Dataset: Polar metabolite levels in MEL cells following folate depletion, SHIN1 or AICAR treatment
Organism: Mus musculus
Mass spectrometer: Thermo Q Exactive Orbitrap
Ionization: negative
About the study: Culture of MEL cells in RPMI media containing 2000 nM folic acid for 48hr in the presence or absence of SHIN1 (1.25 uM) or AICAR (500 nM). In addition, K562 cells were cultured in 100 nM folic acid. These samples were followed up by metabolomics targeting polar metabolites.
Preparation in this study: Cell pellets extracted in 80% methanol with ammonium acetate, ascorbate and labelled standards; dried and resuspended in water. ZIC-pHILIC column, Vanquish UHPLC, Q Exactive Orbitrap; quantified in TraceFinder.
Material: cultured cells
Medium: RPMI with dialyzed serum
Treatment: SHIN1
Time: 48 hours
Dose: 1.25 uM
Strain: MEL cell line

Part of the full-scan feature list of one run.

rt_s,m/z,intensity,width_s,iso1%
794,321.046,1.8e5,15,-
794,316.981,9.4e4,62,-
796,226.029,5.9e5,13,15
796,475.048,9.4e4,10,-
796,235.009,8.4e4,15,-
797,453.066,7.5e5,13,16
797,231.014,6.4e5,16,9
799,159.030,2.9e5,13,7
799,163.025,2.4e5,13,-
799,332.062,1.3e5,13,-
800,289.020,1.5e5,22,13
800,271.009,1.1e5,25,-
802,135.971,8.0e4,238,-
803,343.042,5.0e5,13,15
803,337.041,2.5e5,16,15
803,271.057,1.1e5,13,-
803,204.015,9.1e4,16,-
803,341.026,7.5e4,13,-
805,161.009,9.7e5,28,5
805,273.025,3.0e5,16,10
805,275.004,1.4e5,13,-
805,145.098,1.3e5,18,-
805,132.030,9.5e4,24,-
806,332.026,2.4e5,44,14
806,204.999,2.1e5,16,8
808,124.988,1.2e5,21,-
808,239.003,9.6e4,87,-
808,314.015,7.6e4,49,-
808,316.031,7.5e4,33,-
809,142.998,4.9e5,31,7
809,153.112,3.0e5,18,-
809,334.991,8.1e4,55,-
811,145.014,5.3e5,19,-
811,279.052,2.1e5,7,-
811,351.039,9.9e4,6,-
814,115.003,5.1e5,10,-
814,350.036,2.4e5,12,-
814,394.063,1.0e5,16,-
817,145.014,5.3e5,37,7
817,313.031,2.1e5,18,14
